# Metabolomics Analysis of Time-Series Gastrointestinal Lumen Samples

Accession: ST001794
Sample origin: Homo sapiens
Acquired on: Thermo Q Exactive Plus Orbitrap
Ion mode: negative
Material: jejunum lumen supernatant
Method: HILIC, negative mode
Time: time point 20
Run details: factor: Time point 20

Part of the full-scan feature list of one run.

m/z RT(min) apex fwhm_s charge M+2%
297.868 6.98 1.3e5 5 - -
263.889 6.98 1.3e5 7 - -
299.865 6.98 1.0e5 7 - -
211.132 6.98 5.0e5 3 1 -
61.987 6.98 1.5e5 6 - -
192.028 6.98 1.3e5 7 - -
210.125 6.98 1.3e5 2 - -
269.091 6.98 1.2e5 2 - -
327.049 6.98 6.5e4 3 - -
65.013 6.99 1.0e5 11 - -
100.932 7.00 4.3e5 5 - -
187.940 7.00 4.9e5 5 - -
116.927 7.00 4.5e5 3 - -
170.832 7.00 2.3e5 6 - -
232.930 7.00 1.8e5 5 1 -
115.919 7.00 1.8e5 7 - -
436.161 7.00 1.6e5 2 1 35
75.007 7.00 1.2e5 2 - -
172.829 7.00 1.1e5 7 - -
116.024 7.00 9.6e4 9 - -
324.912 7.00 8.6e4 2 - -
326.909 7.00 8.1e4 2 - -
245.113 7.00 8.0e4 2 - -
172.120 7.01 5.8e5 3 1 -
168.835 7.01 1.4e5 5 - -
229.936 7.01 8.7e4 4 - -
165.018 7.01 7.5e4 4 - -
309.085 7.01 7.4e4 3 - -
357.213 7.01 7.0e4 2 - -
100.932 7.01 4.2e5 1 - -
330.202 7.01 3.3e5 2 1 -
366.179 7.01 2.5e5 2 1 34
94.979 7.01 6.9e4 5 - -
110.897 7.02 3.0e5 1 - -
108.900 7.02 4.8e5 2 - -
208.933 7.02 3.5e5 4 - -
102.955 7.02 1.7e5 3 - -
210.930 7.02 1.5e5 3 - -
118.929 7.03 3.6e5 2 - -
233.077 7.03 3.6e5 2 1 -
172.956 7.03 2.0e5 2 - -
143.045 7.03 1.8e5 2 1 -
120.926 7.03 1.1e5 2 - -
256.082 7.03 9.8e4 2 - -
248.032 7.03 9.3e4 2 1 -
156.051 7.03 7.4e4 8 - -
286.853 7.04 1.3e5 3 - -
370.814 7.04 9.5e4 2 - -
129.961 7.06 1.0e5 2 - -
65.013 7.06 7.0e4 2 - -
298.879 7.07 1.5e5 5 1 8
380.842 7.08 5.0e5 5 1 28
464.803 7.08 2.9e5 5 1 35
548.765 7.08 2.3e5 5 - -
212.920 7.08 1.9e5 6 1 -
632.726 7.08 1.2e5 4 1 55
550.763 7.08 9.9e4 5 1 19
214.047 7.12 3.5e5 2 1 6
116.024 7.13 1.0e5 8 - -
140.149 7.13 4.9e5 1 - -
224.110 7.13 1.4e5 2 1 7
198.073 7.13 8.5e4 2 - -
131.089 7.13 7.1e4 3 1 -
601.355 7.13 8.1e4 2 1 6
165.021 7.14 1.2e5 3 1 -
65.013 7.14 6.6e4 21 - -
197.065 7.15 2.8e5 2 1 -
243.061 7.15 1.6e5 3 1 -
75.007 7.15 1.6e5 9 1 -
605.366 7.15 1.4e5 6 1 8
61.987 7.15 8.2e4 4 - -
98.970 7.15 7.7e4 2 - -
101.023 7.15 6.5e4 12 - -
118.929 7.15 3.0e5 5 - -
291.098 7.15 1.5e5 2 1 -
120.926 7.15 1.0e5 5 - -
87.007 7.15 9.6e4 5 - -
280.907 7.15 8.2e4 5 - -
108.900 7.16 1.1e5 2 - -
98.970 7.16 1.0e5 3 - -
468.150 7.16 7.0e4 2 1 44
187.037 7.17 4.0e5 3 1 34
182.031 7.17 1.8e5 6 1 -
108.900 7.18 1.4e5 1 - -
92.926 7.18 9.7e4 2 - -
94.979 7.18 6.6e4 4 - -
116.927 7.18 3.0e5 2 - -
115.919 7.18 2.4e5 4 - -
102.955 7.18 2.3e5 2 - -
75.007 7.18 1.6e5 4 - -
110.897 7.18 8.8e4 6 - -
108.900 7.18 1.3e5 2 - -
116.024 7.19 9.7e4 2 - -
100.932 7.19 3.2e5 4 - -
116.927 7.19 3.5e5 1 - -
82.953 7.19 9.6e4 2 - -
94.923 7.20 1.2e5 2 - -
174.954 7.20 7.1e4 2 - -
84.008 7.20 7.4e4 10 - -
134.864 7.21 3.2e5 24 - -
102.955 7.21 3.3e5 2 - -
82.953 7.22 1.3e5 2 - -
92.926 7.22 2.6e5 3 - -
116.927 7.23 5.2e5 2 - -
173.003 7.23 1.0e5 13 - -
94.923 7.24 1.7e5 2 - -
162.838 7.24 4.7e5 3 1 -
75.007 7.25 1.5e5 2 - -
160.841 7.25 5.8e5 4 1 -
102.955 7.25 3.6e5 3 - -
92.926 7.25 2.6e5 2 - -
94.923 7.25 1.8e5 3 - -
82.953 7.25 1.5e5 2 - -
132.866 7.26 4.2e5 34 - -
136.862 7.26 1.2e5 25 - -
116.024 7.26 9.2e4 2 - -
116.927 7.27 5.8e5 2 - -
160.841 7.27 5.8e5 2 - -
98.970 7.27 9.6e4 2 - -
162.838 7.27 5.7e5 3 - -
170.832 7.27 1.9e5 7 - -
164.835 7.27 1.7e5 6 - -
172.829 7.27 1.0e5 7 1 -
115.919 7.27 2.8e5 6 - -
227.139 7.27 1.6e5 5 1 -
168.835 7.27 1.4e5 7 - -
94.979 7.27 8.2e4 7 - -
102.955 7.30 3.4e5 1 - -
82.953 7.30 1.8e5 2 - -
116.024 7.30 1.1e5 4 - -
94.923 7.30 1.3e5 1 - -
191.055 7.30 1.1e5 22 - -
215.032 7.30 8.6e4 11 1 35
256.058 7.30 5.3e5 7 1 31
187.940 7.30 4.5e5 7 - -
174.954 7.30 1.1e5 11 - -
229.936 7.30 7.8e4 5 - -
100.932 7.31 4.4e5 9 - -
61.987 7.31 4.1e5 21 - -
92.926 7.31 2.0e5 3 - -
82.953 7.31 1.8e5 2 - -
232.931 7.31 1.5e5 6 1 -
84.008 7.31 1.1e5 3 - -
117.927 7.31 8.4e4 9 - -
130.086 7.31 1.9e5 3 1 -
98.970 7.31 1.2e5 3 - -
119.033 7.31 7.1e4 10 - -
286.911 7.32 2.6e5 19 - -
87.007 7.32 1.2e5 11 - -
142.980 7.32 7.0e4 21 - -
102.955 7.33 3.8e5 2 - -
94.923 7.33 1.5e5 5 - -
140.149 7.33 1.2e5 3 1 -
94.979 7.33 9.5e4 4 - -
209.933 7.34 1.2e5 20 - -
115.919 7.34 3.0e5 6 - -
282.083 7.34 1.7e5 2 1 -
144.922 7.34 1.3e5 39 - -
87.007 7.34 1.1e5 2 - -
288.908 7.35 1.2e5 19 - -
116.927 7.36 6.1e5 2 - -
102.955 7.36 4.3e5 2 - -
82.953 7.36 1.7e5 1 - -
104.952 7.36 1.4e5 12 - -
194.905 7.36 1.2e5 21 - -
210.930 7.36 5.6e5 20 - -
75.007 7.36 2.1e5 2 - -
174.980 7.36 1.4e5 2 1 6
183.015 7.36 1.1e5 2 - -
116.024 7.37 1.2e5 2 - -
92.024 7.37 8.0e4 8 - -
212.926 7.37 7.6e4 20 - -
117.927 7.37 7.5e4 12 - -
85.003 7.37 6.5e4 37 - -
82.953 7.37 1.7e5 3 - -
98.970 7.37 1.1e5 2 - -
100.932 7.38 4.4e5 3 - -
394.197 7.38 9.2e4 2 1 -
285.093 7.39 1.2e5 3 1 -
98.970 7.39 1.1e5 1 - -
87.007 7.39 1.1e5 1 - -
189.039 7.40 3.4e5 3 1 -
268.103 7.40 1.9e5 3 1 -
235.108 7.40 1.3e5 2 1 -
174.954 7.40 1.1e5 3 - -
279.134 7.40 1.0e5 2 1 -
100.932 7.41 3.8e5 4 - -
104.952 7.41 1.3e5 2 - -
116.927 7.41 5.6e5 2 - -
94.979 7.41 7.8e4 2 - -
98.970 7.41 1.2e5 1 - -
116.024 7.41 9.9e4 2 - -
75.007 7.42 2.2e5 4 - -
199.010 7.42 7.2e4 2 - -
102.955 7.43 4.3e5 3 1 -
75.007 7.44 2.1e5 2 - -
104.952 7.44 1.6e5 3 - -
94.923 7.45 1.2e5 5 - -
250.981 7.45 1.2e5 21 - -
98.970 7.45 1.4e5 5 - -
116.927 7.45 5.2e5 2 - -
174.954 7.45 1.1e5 5 - -
82.953 7.46 1.5e5 5 - -
96.019 7.46 1.1e5 16 - -
116.024 7.46 1.1e5 2 - -
94.979 7.46 8.0e4 19 - -
196.993 7.46 6.9e4 12 - -
92.024 7.46 6.9e4 3 - -
102.955 7.46 4.7e5 2 - -
102.955 7.47 4.5e5 4 - -
104.952 7.49 1.6e5 4 - -
96.019 7.49 1.3e5 1 1 -
232.924 7.49 2.4e5 14 - -
156.051 7.49 2.3e5 6 1 -
173.956 7.49 9.3e4 17 1 7
116.927 7.50 4.8e5 2 - -
192.028 7.50 3.2e5 7 1 35
215.139 7.50 2.6e5 2 1 -
218.962 7.50 2.2e5 16 - -
154.946 7.50 1.1e5 16 - -
115.919 7.50 2.4e5 6 - -
96.019 7.50 1.3e5 4 1 -
87.007 7.50 1.1e5 5 - -
116.024 7.52 1.2e5 3 - -
92.926 7.52 1.0e5 8 - -
61.987 7.52 1.9e5 2 - -
100.932 7.54 4.0e5 4 - -
239.986 7.54 1.5e5 3 - -
222.996 7.54 5.0e5 3 1 -
102.955 7.54 2.8e5 1 - -
212.967 7.54 1.9e5 3 - -
156.006 7.54 1.2e5 3 - -
112.015 7.54 1.0e5 3 - -
328.974 7.54 9.3e4 3 - -
214.964 7.54 9.2e4 2 - -
123.900 7.54 7.6e4 8 - -
312.966 7.54 6.7e4 3 1 -
100.932 7.55 3.8e5 3 - -
75.007 7.55 2.5e5 5 - -
290.984 7.55 7.7e4 3 - -
116.927 7.55 2.2e5 1 - -
104.952 7.55 9.4e4 1 - -
116.024 7.55 1.4e5 3 - -
156.092 7.55 1.1e5 2 - -
92.024 7.55 8.0e4 6 - -
224.080 7.56 1.0e5 3 - -
96.959 7.56 6.6e4 39 - -
102.955 7.57 3.5e5 2 - -
96.019 7.57 1.4e5 3 - -
160.060 7.57 8.5e4 3 - -
235.108 7.58 1.4e5 2 1 -
75.007 7.59 2.4e5 5 - -
190.927 7.59 1.4e5 11 - -
146.937 7.59 8.3e4 20 - -
115.919 7.60 1.8e5 2 - -
208.933 7.61 5.0e5 13 - -
102.955 7.61 3.9e5 3 1 33
156.051 7.61 3.4e5 3 - -
116.927 7.61 3.4e5 5 - -
232.924 7.61 2.5e5 13 - -
210.930 7.61 2.4e5 13 - -
286.911 7.61 1.2e5 11 - -
256.058 7.61 1.0e5 11 - -
196.993 7.61 6.7e4 13 - -
306.918 7.61 7.9e4 23 - -
238.931 7.62 9.8e4 27 1 33
123.900 7.63 6.8e4 11 - -
116.927 7.64 3.6e5 2 - -
104.952 7.64 1.2e5 3 - -
116.024 7.64 1.2e5 4 - -
173.956 7.64 1.1e5 13 1 -
92.024 7.64 7.0e4 8 - -
98.970 7.64 1.7e5 7 - -
349.016 7.65 1.2e5 2 1 9
370.998 7.65 6.7e4 2 1 -
89.023 7.66 5.8e5 2 - -
75.007 7.66 2.5e5 3 - -
217.029 7.67 1.1e5 9 - -
215.032 7.68 3.4e5 10 - -
61.987 7.68 2.7e5 10 - -
96.019 7.68 2.4e5 3 - -
119.033 7.70 7.1e4 9 - -
269.059 7.70 5.6e5 3 1 5
182.027 7.70 3.4e5 3 1 5
291.041 7.70 1.7e5 3 1 5
359.029 7.70 1.2e5 3 1 -
337.047 7.70 9.0e4 3 1 -
427.016 7.70 6.8e4 3 1 -
61.987 7.71 2.6e5 3 - -
199.057 7.71 8.5e4 5 1 -
100.932 7.72 3.3e5 8 - -
98.970 7.72 1.9e5 6 - -
154.946 7.72 1.1e5 13 - -
174.954 7.72 1.1e5 17 - -
278.929 7.72 6.7e4 13 - -
258.074 7.72 6.1e5 3 1 31
222.097 7.72 4.0e5 3 1 -
218.962 7.72 2.7e5 13 - -
116.024 7.72 1.2e5 7 - -
115.919 7.73 2.3e5 7 - -
156.051 7.74 4.9e5 7 - -
75.007 7.74 2.7e5 5 - -
116.927 7.75 3.2e5 2 - -
115.919 7.75 2.4e5 3 - -
132.866 7.76 2.4e5 4 - -
192.028 7.76 4.8e5 12 1 30
82.953 7.76 1.8e5 11 - -
129.040 7.76 8.2e4 1 - -
75.007 7.77 2.7e5 3 - -
201.123 7.77 7.8e4 12 1 -
96.019 7.78 5.6e5 4 1 -
98.970 7.78 1.4e5 1 - -
248.053 7.78 1.1e5 2 - -
61.987 7.78 1.5e5 2 - -
100.932 7.81 1.9e5 2 - -
92.024 7.82 6.8e4 43 - -
116.024 7.83 1.2e5 11 - -
87.007 7.83 1.1e5 11 - -
255.096 7.86 6.5e4 7 - -
187.107 7.86 1.8e5 8 - -
84.989 7.86 1.4e5 5 - -
102.955 7.86 1.1e5 2 - -
133.065 7.86 8.9e4 8 - -
114.988 7.86 6.1e5 5 1 -
181.975 7.87 1.2e5 4 - -
68.994 7.87 8.3e4 5 - -
124.120 7.88 2.6e5 5 - -
112.962 7.90 5.9e5 4 - -
826.853 7.90 7.4e4 7 - -
860.846 7.90 6.5e4 11 - -
588.896 7.90 5.5e5 13 - -
656.884 7.90 3.1e5 13 - -
758.865 7.90 8.5e4 11 - -
192.108 7.90 7.8e4 7 - -
231.134 7.90 7.7e4 9 - -
113.005 7.91 2.6e5 4 - -
217.118 7.91 1.7e5 3 1 -
112.963 7.92 1.6e5 1 - -
792.859 7.92 1.4e5 11 1 -
101.023 7.92 9.7e4 5 - -
113.008 7.92 7.7e4 3 - -
181.070 7.93 1.3e5 7 1 -
119.033 7.93 1.0e5 15 - -
690.878 7.93 6.9e4 11 - -
521.912 7.93 6.6e4 13 - -
124.120 7.93 3.0e5 2 1 -
96.019 7.93 9.2e4 8 - -
116.070 7.93 8.9e4 9 - -
724.871 7.94 2.3e5 12 - -
602.229 7.94 6.5e4 3 - -
112.963 7.95 8.2e4 1 - -
257.077 7.96 5.1e5 2 1 -
113.987 7.96 3.2e5 2 - -
101.023 7.97 1.1e5 3 - -
75.007 7.98 1.3e5 2 - -
131.033 7.98 6.8e4 6 - -
259.129 7.98 2.6e5 2 1 -
260.023 7.98 2.0e5 2 1 -
85.028 7.98 6.6e4 2 - -
161.044 8.00 5.7e5 4 1 1
113.023 8.00 5.7e5 3 1 -
71.012 8.00 4.1e5 2 1 -
101.023 8.00 4.1e5 2 1 -
119.033 8.00 3.0e5 3 1 -
143.033 8.00 2.7e5 3 1 -
293.113 8.00 1.5e5 3 1 -
131.033 8.00 1.5e5 2 1 -
61.987 8.00 1.3e5 1 - -
149.044 8.00 8.1e4 3 - -
104.952 8.00 7.8e4 1 - -
282.005 8.00 7.4e4 2 - -
100.932 8.00 3.9e5 3 - -
87.007 8.00 1.3e5 6 1 12
269.087 8.00 1.2e5 3 1 -
115.919 8.01 2.1e5 3 - -
75.007 8.01 1.5e5 15 - -
211.108 8.01 1.2e5 6 1 -
144.922 8.01 1.2e5 32 - -
374.905 8.01 6.7e4 12 - -
101.023 8.02 2.8e5 2 - -
71.012 8.02 2.1e5 2 - -
132.866 8.02 2.0e5 3 - -
285.106 8.03 1.4e5 2 1 -
61.987 8.03 1.8e5 4 - -
233.077 8.03 1.6e5 2 1 -
318.166 8.03 1.3e5 2 - -
243.061 8.04 5.5e5 2 1 -
116.927 8.04 2.9e5 3 - -
333.031 8.04 8.6e4 2 1 -
205.064 8.04 8.3e4 2 1 -
259.129 8.05 3.3e5 2 1 -
245.113 8.05 1.4e5 2 1 -
283.054 8.05 1.9e5 2 1 17
280.103 8.05 1.6e5 3 1 -
185.092 8.05 2.4e5 2 1 -
292.129 8.05 8.4e4 3 - -
350.135 8.05 6.6e4 3 1 -
116.927 8.07 3.1e5 1 - -
115.919 8.07 2.3e5 22 - -
241.080 8.08 2.7e5 4 1 -
